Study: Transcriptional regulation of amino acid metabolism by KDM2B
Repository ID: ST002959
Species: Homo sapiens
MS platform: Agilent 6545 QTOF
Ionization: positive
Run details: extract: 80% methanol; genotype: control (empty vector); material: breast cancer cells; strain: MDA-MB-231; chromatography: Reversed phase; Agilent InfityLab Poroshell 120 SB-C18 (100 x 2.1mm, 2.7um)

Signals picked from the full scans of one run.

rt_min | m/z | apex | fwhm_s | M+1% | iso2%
2.78 | 288.0643 | 3.4e5 | 6 | - | -
2.79 | 341.1384 | 1.7e5 | 4 | 17 | -
2.80 | 314.0908 | 2.9e5 | 7 | 9 | -
2.81 | 175.9849 | 2.1e5 | 22 | - | -
2.81 | 481.1050 | 1.7e5 | 5 | 25 | 8
2.82 | 261.1440 | 1.3e6 | 5 | 11 | -
2.84 | 107.0525 | 7.1e5 | 6 | - | -
2.84 | 223.9793 | 6.5e5 | 6 | - | -
2.84 | 237.9948 | 1.7e5 | 6 | - | -
2.85 | 186.0755 | 3.2e5 | 6 | - | -
2.86 | 194.1170 | 3.5e5 | 18 | - | -
2.86 | 235.6333 | 3.2e5 | 8 | 23 | -
2.86 | 237.0862 | 2.0e5 | 5 | - | -
2.88 | 136.9892 | 2.4e5 | 12 | - | -
2.90 | 209.1257 | 2.7e5 | 5 | 18 | -
2.91 | 160.0754 | 1.0e6 | 4 | - | -
2.91 | 177.1018 | 6.9e5 | 4 | - | -
2.92 | 203.1387 | 9.8e5 | 5 | - | -
2.92 | 221.0914 | 8.5e5 | 5 | 12 | -
2.92 | 191.1388 | 4.3e5 | 4 | - | -
2.94 | 508.1700 | 1.8e5 | 4 | - | -
2.96 | 362.0847 | 6.4e5 | 4 | 12 | -
2.97 | 559.1501 | 5.4e5 | 4 | 23 | -
2.97 | 307.0434 | 1.9e5 | 4 | - | -
2.97 | 204.1226 | 1.8e5 | 5 | - | -
2.97 | 340.1411 | 1.8e5 | 6 | 14 | -
2.97 | 400.0301 | 1.6e5 | 5 | 17 | -
2.98 | 152.0565 | 1.4e6 | 5 | - | -
2.98 | 552.1780 | 4.0e5 | 4 | 21 | -
2.98 | 313.0940 | 2.0e5 | 6 | - | -
2.98 | 369.0115 | 1.6e5 | 4 | 12 | -
2.99 | 300.0838 | 2.1e5 | 6 | - | -
2.99 | 131.0701 | 2.1e5 | 7 | - | -
2.99 | 306.0801 | 1.6e5 | 6 | - | -
3.00 | 474.5631 | 1.6e5 | 5 | 81 | -
3.01 | 333.5694 | 8.7e5 | 6 | 23 | -
3.04 | 122.0963 | 2.9e5 | 28 | - | -
3.04 | 337.0804 | 2.5e5 | 4 | 13 | -
3.04 | 307.0828 | 1.7e5 | 4 | - | -
3.05 | 296.1270 | 7.4e5 | 4 | 11 | -
3.05 | 335.0957 | 4.9e5 | 6 | 29 | -
3.05 | 273.0509 | 2.8e5 | 4 | 10 | -
3.05 | 669.1845 | 2.1e5 | 6 | 35 | 15
3.10 | 216.0299 | 1.6e6 | 6 | 6 | 4
3.10 | 221.1490 | 1.4e6 | 5 | 10 | -
3.10 | 239.1053 | 1.2e6 | 6 | 9 | 4
3.10 | 144.0653 | 1.0e6 | 6 | - | -
3.10 | 122.0269 | 8.3e5 | 4 | - | -
3.10 | 148.0425 | 6.8e5 | 6 | - | -
3.10 | 189.1229 | 5.1e5 | 4 | - | -
3.10 | 162.0582 | 4.1e5 | 8 | - | -
3.10 | 262.1640 | 3.0e5 | 7 | - | -
3.10 | 247.1280 | 3.0e5 | 5 | - | -
3.10 | 158.0809 | 2.8e5 | 34 | - | -
3.10 | 198.0729 | 2.0e5 | 4 | - | -
3.10 | 83.0497 | 1.9e5 | 6 | - | -
3.14 | 375.1134 | 4.3e5 | 4 | 16 | -
3.14 | 188.1276 | 3.1e5 | 6 | - | -
3.14 | 384.0825 | 2.8e5 | 4 | 12 | -
3.14 | 542.1636 | 2.8e5 | 6 | 25 | 4
3.16 | 224.0581 | 2.1e5 | 3 | - | -
3.17 | 430.2283 | 2.0e5 | 5 | 17 | -
3.18 | 86.0969 | 4.2e5 | 9 | - | -
3.18 | 330.0594 | 3.9e5 | 4 | - | -
3.20 | 84.9602 | 3.1e5 | 97 | - | -
3.20 | 294.1974 | 2.5e5 | 3 | 32 | -
3.20 | 244.6448 | 2.4e5 | 4 | 30 | -
3.21 | 101.0600 | 3.1e5 | 78 | - | -
3.21 | 152.0702 | 2.8e5 | 44 | - | -
3.21 | 164.0916 | 1.7e5 | 8 | - | -
3.22 | 119.0855 | 4.4e5 | 549 | - | -
3.22 | 253.1180 | 4.3e5 | 4 | 15 | -
3.22 | 373.2073 | 2.4e5 | 4 | 17 | -
3.22 | 380.1118 | 2.3e5 | 5 | 14 | -
3.22 | 270.1441 | 2.2e5 | 20 | 14 | -
3.26 | 91.0393 | 1.9e5 | 58 | - | -
3.27 | 204.0864 | 1.2e6 | 5 | 8 | -
3.27 | 666.1328 | 4.0e5 | 6 | 29 | 6
3.27 | 249.1436 | 3.3e5 | 4 | - | -
3.27 | 328.1499 | 2.1e5 | 23 | - | -
3.27 | 333.5693 | 1.6e5 | 7 | 24 | -
3.28 | 388.1768 | 1.8e5 | 4 | 36 | -
3.29 | 240.0937 | 8.3e5 | 5 | 17 | -
3.29 | 479.1805 | 6.8e5 | 4 | 18 | -
3.29 | 128.1069 | 3.7e5 | 15 | - | -
3.32 | 310.1386 | 1.6e6 | 4 | 15 | 2
3.32 | 189.1229 | 1.5e6 | 4 | 8 | -
3.32 | 115.0390 | 3.9e5 | 4 | - | -
3.33 | 202.0705 | 6.9e5 | 5 | 8 | -
3.33 | 200.0915 | 6.0e5 | 4 | - | -
3.33 | 263.1593 | 4.7e5 | 4 | - | -
3.33 | 218.1017 | 3.5e5 | 5 | - | -
3.33 | 156.0651 | 3.4e5 | 6 | - | -
3.33 | 247.1282 | 3.3e5 | 5 | - | -
3.33 | 278.6122 | 2.0e5 | 4 | - | -
3.33 | 232.1173 | 1.7e5 | 4 | - | -
3.37 | 487.6299 | 2.0e5 | 4 | 33 | -
3.37 | 362.1548 | 1.6e5 | 4 | 15 | -
3.38 | 188.1276 | 3.1e5 | 6 | - | -
3.38 | 193.9868 | 1.6e5 | 23 | - | -
3.39 | 100.1123 | 8.2e5 | 3 | - | -
3.40 | 194.1170 | 5.4e5 | 28 | - | -
3.40 | 253.1176 | 5.4e5 | 4 | 15 | -
3.41 | 151.0963 | 1.2e6 | 4 | - | -
3.41 | 168.1228 | 6.2e5 | 4 | - | -
3.41 | 196.1539 | 5.0e5 | 4 | - | -
3.41 | 85.0652 | 2.6e5 | 4 | - | -
3.43 | 215.0477 | 1.0e6 | 4 | 8 | -
3.43 | 278.1164 | 2.8e5 | 5 | - | -
3.45 | 204.1226 | 1.4e6 | 6 | 10 | -
3.45 | 297.1072 | 8.8e5 | 4 | 15 | -
3.45 | 240.0934 | 6.4e5 | 4 | 22 | -
3.45 | 479.1805 | 5.2e5 | 4 | 19 | -
3.47 | 217.1539 | 6.8e5 | 4 | - | -
3.47 | 395.1590 | 1.9e5 | 5 | 17 | -
3.47 | 372.0828 | 1.7e5 | 4 | 13 | -
3.49 | 162.0581 | 8.9e5 | 4 | - | -
3.49 | 180.0686 | 5.9e5 | 4 | - | -
3.50 | 311.1226 | 7.7e5 | 4 | 15 | -
3.50 | 318.1650 | 2.9e5 | 4 | 15 | -
3.50 | 322.1867 | 2.4e5 | 4 | - | -
3.54 | 251.0690 | 3.3e5 | 4 | - | -
3.55 | 314.0907 | 5.3e5 | 4 | 23 | -
3.55 | 310.1749 | 1.7e5 | 16 | - | -
3.56 | 509.1545 | 2.4e5 | 5 | 21 | -
3.57 | 308.0728 | 2.7e5 | 4 | - | -
3.58 | 294.1437 | 7.9e5 | 4 | 15 | -
3.58 | 127.0729 | 6.6e5 | 3 | - | -
3.58 | 464.0806 | 6.2e5 | 5 | 16 | 5
3.58 | 205.0154 | 4.2e5 | 4 | - | -
3.58 | 220.1706 | 2.6e5 | 4 | - | -
3.58 | 192.1205 | 2.5e5 | 5 | - | -
3.58 | 252.1603 | 2.0e5 | 5 | - | -
3.60 | 394.1276 | 1.2e6 | 4 | 13 | 3
3.60 | 189.0428 | 2.8e5 | 5 | - | -
3.60 | 236.0335 | 2.2e5 | 4 | - | -
3.60 | 367.1495 | 2.1e5 | 4 | 20 | -
3.60 | 287.2178 | 1.7e5 | 4 | - | -
3.62 | 372.2105 | 8.7e5 | 4 | 34 | -
3.62 | 242.1016 | 1.9e5 | 4 | - | -
3.64 | 380.1121 | 1.4e6 | 4 | 13 | 4
3.64 | 122.0963 | 9.1e5 | 22 | - | -
3.64 | 401.2140 | 4.3e5 | 4 | 15 | -
3.64 | 332.1440 | 1.9e5 | 4 | 17 | -
3.66 | 267.1333 | 5.4e5 | 4 | - | -
3.66 | 402.0941 | 2.2e5 | 4 | 16 | -
3.66 | 245.0582 | 1.6e5 | 6 | - | -
3.68 | 215.0478 | 1.4e6 | 4 | 8 | -
3.68 | 281.1122 | 1.1e6 | 4 | 13 | -
3.68 | 278.1167 | 7.2e5 | 4 | - | -
3.68 | 169.0606 | 5.1e5 | 4 | - | -
3.69 | 160.0754 | 1.1e6 | 4 | - | -
3.71 | 295.0955 | 3.2e5 | 4 | 14 | -
3.72 | 260.1597 | 8.6e5 | 4 | 13 | -
3.72 | 134.9963 | 7.6e5 | 73 | - | -
3.72 | 104.1071 | 4.1e5 | 74 | - | -
3.72 | 128.0705 | 3.3e5 | 7 | - | -
3.72 | 114.0550 | 3.1e5 | 27 | - | -
3.72 | 419.1232 | 2.1e5 | 4 | 20 | -
3.72 | 166.9845 | 1.7e5 | 64 | - | -
3.75 | 114.0663 | 2.7e5 | 11 | - | -
3.78 | 360.1389 | 3.4e5 | 4 | 16 | -
3.78 | 378.1323 | 2.8e5 | 4 | 17 | -
3.78 | 302.1382 | 1.8e5 | 4 | 51 | -
3.78 | 452.7035 | 1.7e5 | 4 | 41 | -
3.79 | 204.1226 | 1.2e6 | 5 | 9 | -
3.82 | 380.1115 | 9.2e5 | 4 | 14 | -
3.82 | 149.0118 | 6.4e5 | 39 | - | -
3.83 | 235.1104 | 6.0e5 | 4 | - | -
3.83 | 483.1204 | 2.9e5 | 4 | 16 | -
3.84 | 371.1916 | 4.8e5 | 4 | 18 | -
3.85 | 615.9718 | 1.8e5 | 143 | - | -
3.86 | 297.0287 | 7.3e5 | 6 | 14 | -
3.86 | 266.0101 | 6.6e5 | 6 | - | -
3.86 | 376.1705 | 2.7e5 | 5 | - | -
3.87 | 91.0547 | 1.4e6 | 5 | 10 | -
3.87 | 267.0965 | 1.1e6 | 5 | - | -
3.87 | 109.0648 | 5.1e5 | 5 | - | -
3.87 | 211.1434 | 3.8e5 | 8 | - | -
3.87 | 105.0700 | 3.7e5 | 5 | - | -
3.87 | 430.0809 | 3.6e5 | 4 | - | -
3.87 | 673.0815 | 3.3e5 | 5 | - | -
3.87 | 272.1600 | 2.9e5 | 4 | - | -
3.87 | 283.2624 | 1.9e5 | 259 | - | -
3.87 | 193.9872 | 1.7e5 | 6 | - | -
3.88 | 94.0417 | 1.2e6 | 5 | - | -
3.88 | 93.0702 | 8.9e5 | 5 | - | -
3.88 | 250.0378 | 7.4e5 | 7 | - | -
3.88 | 534.1890 | 4.6e5 | 3 | - | -
3.88 | 148.0752 | 3.6e5 | 4 | - | -
3.88 | 353.1465 | 3.6e5 | 3 | 31 | -
3.88 | 550.1614 | 3.5e5 | 3 | - | -
3.88 | 714.2324 | 3.2e5 | 3 | - | -
3.88 | 247.6332 | 3.1e5 | 3 | - | -
3.88 | 549.1541 | 3.1e5 | 3 | - | -
3.88 | 204.0415 | 2.5e5 | 3 | - | -
3.88 | 215.1385 | 2.3e5 | 13 | - | -
3.88 | 124.0391 | 2.1e5 | 113 | - | -
3.88 | 180.1013 | 2.1e5 | 28 | - | -
3.88 | 431.0883 | 2.0e5 | 4 | - | -
3.88 | 415.1166 | 2.0e5 | 4 | - | -
3.88 | 210.0499 | 1.9e5 | 5 | - | -
3.88 | 306.0799 | 1.7e5 | 5 | - | -
3.88 | 725.9920 | 1.7e5 | 5 | - | -
3.89 | 163.0754 | 2.7e5 | 4 | - | -
3.89 | 369.1112 | 2.6e5 | 4 | - | -
3.89 | 584.3933 | 1.6e5 | 5 | - | -
3.91 | 293.1158 | 2.8e5 | 5 | - | -
3.91 | 250.1523 | 2.6e5 | 3 | - | -
3.91 | 191.1458 | 2.0e5 | 193 | - | -
3.93 | 246.1441 | 5.8e5 | 5 | - | -
3.93 | 127.0389 | 4.1e5 | 24 | - | -
3.93 | 138.0911 | 1.7e5 | 4 | - | -
3.94 | 237.0862 | 1.3e6 | 4 | 15 | -
3.95 | 90.0917 | 3.9e5 | 93 | - | -
3.95 | 301.2048 | 2.4e5 | 5 | 30 | -
3.98 | 122.0963 | 8.3e5 | 57 | - | -
3.98 | 125.0595 | 2.2e5 | 4 | - | -
3.98 | 203.1386 | 1.9e5 | 4 | - | -
3.98 | 204.0861 | 1.8e5 | 8 | - | -
3.98 | 442.7085 | 1.8e5 | 4 | 42 | -
3.98 | 161.0803 | 1.7e5 | 4 | - | -
3.99 | 143.0700 | 1.8e5 | 26 | - | -
4.00 | 260.1595 | 1.8e5 | 4 | - | -
4.03 | 194.1170 | 4.8e5 | 59 | - | -
4.03 | 120.9808 | 2.1e5 | 35 | - | -
4.04 | 86.0605 | 3.8e5 | 109 | - | -
4.04 | 249.1258 | 2.8e5 | 4 | 26 | -
4.05 | 265.1207 | 7.4e5 | 4 | - | -
4.06 | 159.1126 | 1.6e6 | 202 | - | -
4.06 | 232.1534 | 1.3e6 | 4 | 13 | -
4.06 | 221.0913 | 4.8e5 | 11 | 14 | -
4.09 | 211.1074 | 6.0e5 | 4 | 11 | -
4.09 | 117.1023 | 4.8e5 | 205 | - | -
4.09 | 266.0689 | 3.4e5 | 4 | 13 | -
4.10 | 376.5672 | 1.3e6 | 5 | 60 | -
4.10 | 564.3475 | 4.2e5 | 5 | 63 | -
4.10 | 295.1810 | 3.1e5 | 3 | 21 | -
4.10 | 589.2823 | 1.7e5 | 4 | 29 | -
4.11 | 472.2404 | 2.3e5 | 4 | 25 | -
4.11 | 152.0702 | 2.0e5 | 33 | - | -
4.12 | 263.0956 | 1.5e6 | 4 | - | -
4.12 | 543.1759 | 1.2e6 | 4 | 26 | -
4.12 | 272.0907 | 1.0e6 | 4 | 23 | -
4.13 | 250.0928 | 1.0e6 | 4 | 10 | -
4.13 | 206.1021 | 3.7e5 | 6 | 9 | -
4.13 | 234.1328 | 2.9e5 | 5 | - | -
4.13 | 332.1812 | 2.7e5 | 4 | - | -
4.15 | 319.1132 | 4.9e5 | 4 | 14 | -
4.15 | 333.1916 | 2.8e5 | 4 | 22 | -
4.16 | 295.1281 | 1.0e6 | 4 | 16 | -
4.16 | 364.1701 | 2.7e5 | 4 | 16 | -
4.17 | 310.1280 | 4.2e5 | 8 | 15 | -
4.17 | 189.1230 | 2.6e5 | 4 | - | -
4.18 | 208.0636 | 5.5e5 | 4 | - | -
4.19 | 102.9704 | 2.9e5 | 30 | - | -
4.19 | 268.1032 | 2.6e5 | 68 | - | -
4.19 | 192.0861 | 2.3e5 | 5 | - | -
4.21 | 215.0477 | 8.1e5 | 4 | - | -
4.21 | 261.1435 | 6.6e5 | 4 | - | -
4.21 | 104.1071 | 4.7e5 | 146 | - | -
4.21 | 169.0603 | 3.1e5 | 4 | - | -
4.22 | 311.1226 | 5.0e5 | 4 | 14 | -
4.24 | 132.9580 | 7.0e5 | 508 | - | -
4.24 | 439.1812 | 5.0e5 | 4 | 21 | -
4.26 | 247.1282 | 1.7e6 | 4 | - | -
4.26 | 227.1018 | 5.1e5 | 4 | - | -
4.29 | 260.1596 | 1.6e6 | 4 | 13 | -
4.29 | 188.0910 | 2.3e5 | 4 | - | -
4.30 | 491.1442 | 4.3e5 | 4 | 22 | -
4.30 | 160.0965 | 4.0e5 | 4 | - | -
4.30 | 251.0765 | 3.8e5 | 4 | 11 | -
4.31 | 100.0760 | 1.4e6 | 110 | - | -
4.32 | 449.2228 | 2.8e5 | 4 | 23 | -
4.34 | 357.1111 | 1.6e5 | 4 | 18 | -
4.35 | 345.1108 | 2.0e5 | 4 | 13 | -
4.35 | 464.7628 | 1.7e5 | 4 | 56 | -
4.37 | 352.6946 | 8.4e5 | 4 | 38 | -
4.37 | 215.0477 | 2.3e5 | 4 | - | -
4.39 | 354.0777 | 1.9e5 | 5 | - | -
4.40 | 238.1065 | 7.0e5 | 4 | - | -
4.40 | 483.1208 | 4.5e5 | 4 | 20 | 6
4.40 | 190.1070 | 2.1e5 | 4 | - | -
4.42 | 434.1224 | 1.0e6 | 4 | 17 | 3
4.42 | 223.1072 | 5.2e5 | 4 | - | -
4.42 | 254.0689 | 1.9e5 | 4 | - | -
4.42 | 249.1436 | 1.6e5 | 4 | - | -
4.45 | 260.1596 | 2.6e5 | 4 | - | -
4.46 | 263.0692 | 3.6e5 | 6 | - | -
4.49 | 247.1013 | 1.0e6 | 4 | 24 | -
4.52 | 335.1979 | 2.5e5 | 3 | 18 | -
4.52 | 274.6459 | 2.5e5 | 3 | - | -
4.52 | 494.1976 | 2.1e5 | 6 | - | -
4.53 | 319.0338 | 1.2e6 | 5 | - | -
4.53 | 290.1748 | 8.4e5 | 7 | - | -
4.53 | 320.0421 | 6.2e5 | 5 | 9 | 30
4.53 | 492.1399 | 5.6e5 | 3 | - | -
4.53 | 439.2271 | 5.5e5 | 3 | 20 | -
4.53 | 447.2136 | 5.4e5 | 3 | 25 | -
4.53 | 90.0553 | 5.3e5 | 3 | - | -
4.53 | 518.2676 | 4.9e5 | 3 | 25 | -
4.53 | 258.0733 | 4.0e5 | 5 | - | -
4.53 | 472.2143 | 3.3e5 | 3 | - | -
4.53 | 305.0546 | 3.2e5 | 5 | - | -
4.53 | 495.1909 | 3.1e5 | 4 | - | -
4.53 | 477.1755 | 3.0e5 | 3 | 18 | -
4.53 | 517.2706 | 2.4e5 | 3 | - | -
4.53 | 469.1944 | 2.3e5 | 3 | - | -
4.53 | 484.2855 | 2.2e5 | 3 | - | -
4.53 | 492.2722 | 2.0e5 | 3 | - | -
4.54 | 184.0965 | 1.3e6 | 4 | - | -
4.54 | 473.2104 | 6.8e5 | 3 | 21 | -
4.54 | 98.0233 | 3.5e5 | 3 | - | -
4.54 | 307.1852 | 3.4e5 | 5 | - | -
4.54 | 304.0690 | 3.3e5 | 5 | - | -
4.54 | 260.1290 | 2.1e5 | 5 | - | -
4.54 | 367.1867 | 2.0e5 | 6 | - | -
4.54 | 309.0050 | 1.8e5 | 5 | - | -
4.55 | 245.1175 | 7.2e5 | 6 | - | -
4.55 | 346.1594 | 4.0e5 | 4 | 16 | -
4.55 | 480.2552 | 3.1e5 | 3 | 23 | -
4.55 | 243.6487 | 1.8e5 | 4 | - | -
4.56 | 243.1331 | 1.3e6 | 4 | 14 | -
4.56 | 449.2227 | 3.7e5 | 5 | 23 | -
4.57 | 254.1593 | 1.9e5 | 5 | - | -
4.57 | 209.1013 | 1.8e5 | 4 | - | -
4.59 | 302.1951 | 5.1e5 | 4 | 15 | -
4.59 | 201.1466 | 1.9e5 | 4 | - | -
4.62 | 188.0911 | 2.8e5 | 6 | - | -
4.63 | 426.4797 | 1.6e5 | 7 | 50 | -
4.65 | 240.1801 | 4.3e5 | 4 | - | -
4.65 | 212.1489 | 3.3e5 | 4 | - | -
4.65 | 407.1581 | 2.8e5 | 4 | 15 | -
4.65 | 362.1009 | 2.6e5 | 4 | 12 | -
4.66 | 146.1173 | 1.3e6 | 6 | - | -
4.67 | 247.1011 | 1.4e6 | 4 | 21 | -
4.67 | 152.1279 | 1.2e6 | 4 | - | -
4.67 | 493.1947 | 1.2e6 | 4 | 21 | 3
4.67 | 180.1591 | 7.0e5 | 4 | - | -
4.67 | 135.1012 | 6.7e5 | 3 | - | -
4.67 | 382.1957 | 5.3e5 | 4 | 21 | -
4.67 | 295.0775 | 1.7e5 | 4 | - | -
4.67 | 260.1486 | 1.6e5 | 17 | - | -
4.68 | 222.1121 | 6.2e5 | 5 | 12 | -
4.68 | 359.1026 | 1.6e5 | 4 | - | -
4.70 | 134.9963 | 8.5e5 | 232 | - | -
4.74 | 231.1696 | 3.5e5 | 4 | - | -
4.74 | 483.1214 | 2.3e5 | 4 | 18 | 8
4.76 | 305.0791 | 1.8e5 | 5 | - | -
4.76 | 417.2152 | 1.7e5 | 4 | 37 | -
4.78 | 235.1102 | 9.9e5 | 4 | 14 | 5
4.79 | 194.0477 | 7.1e5 | 3 | - | -
4.79 | 239.1053 | 4.3e5 | 4 | 9 | -
4.79 | 218.1381 | 4.0e5 | 6 | - | -
4.79 | 208.0634 | 3.2e5 | 5 | - | -
4.79 | 434.1223 | 1.8e5 | 12 | 18 | -
4.82 | 203.1386 | 3.0e5 | 4 | - | -
4.82 | 229.1542 | 2.0e5 | 4 | - | -
4.84 | 206.1021 | 8.3e5 | 4 | 8 | -
4.85 | 412.7097 | 7.0e5 | 4 | 43 | -
4.91 | 384.1147 | 3.1e5 | 4 | 16 | 3
4.91 | 297.1108 | 2.6e5 | 4 | 10 | -
4.91 | 387.2703 | 1.8e5 | 4 | 18 | -
4.93 | 260.1596 | 4.6e5 | 4 | - | -
4.94 | 313.6834 | 2.5e5 | 4 | 28 | -
4.94 | 146.0809 | 2.2e5 | 12 | - | -
4.94 | 252.6365 | 2.1e5 | 4 | - | -
4.95 | 91.0393 | 2.2e5 | 65 | - | -
4.95 | 493.1949 | 2.1e5 | 4 | 21 | -
4.95 | 247.1012 | 1.8e5 | 4 | 24 | -
4.97 | 234.1328 | 3.1e5 | 7 | - | -
4.99 | 146.1173 | 4.7e5 | 3 | - | -
5.01 | 135.1013 | 1.4e6 | 4 | - | -
5.01 | 180.1592 | 1.3e6 | 4 | 8 | 1
5.01 | 197.1280 | 4.0e5 | 4 | - | -
5.01 | 243.1824 | 2.7e5 | 5 | 37 | -
5.01 | 224.1656 | 2.2e5 | 4 | - | -
5.02 | 245.0583 | 1.2e6 | 4 | - | -
5.02 | 290.1160 | 6.2e5 | 4 | 12 | -
5.02 | 111.0441 | 1.8e5 | 29 | - | -
5.05 | 367.1494 | 9.4e5 | 6 | 17 | -
5.05 | 436.2279 | 1.7e5 | 5 | 15 | -
5.06 | 247.1281 | 2.0e5 | 3 | - | -
5.06 | 481.7363 | 1.8e5 | 3 | 60 | -
5.07 | 142.0648 | 2.3e5 | 4 | - | -
5.08 | 118.0650 | 1.7e6 | 4 | - | -
5.08 | 289.0488 | 6.6e5 | 6 | - | -
5.08 | 305.0218 | 5.9e5 | 5 | 14 | 33
5.08 | 304.0135 | 5.6e5 | 5 | - | -
5.08 | 160.0754 | 3.8e5 | 5 | - | -
5.08 | 250.1541 | 3.6e5 | 4 | - | -
5.08 | 143.0724 | 3.6e5 | 4 | - | -
5.08 | 221.0917 | 2.5e5 | 5 | - | -
5.08 | 431.1677 | 2.2e5 | 4 | 37 | -
5.08 | 243.0523 | 2.0e5 | 4 | - | -
5.08 | 447.1326 | 2.0e5 | 4 | - | -
5.08 | 463.1051 | 1.8e5 | 3 | - | -
5.08 | 407.1700 | 1.8e5 | 3 | - | -
5.09 | 99.0806 | 6.8e5 | 3 | - | -
5.09 | 114.0550 | 3.6e5 | 65 | - | -
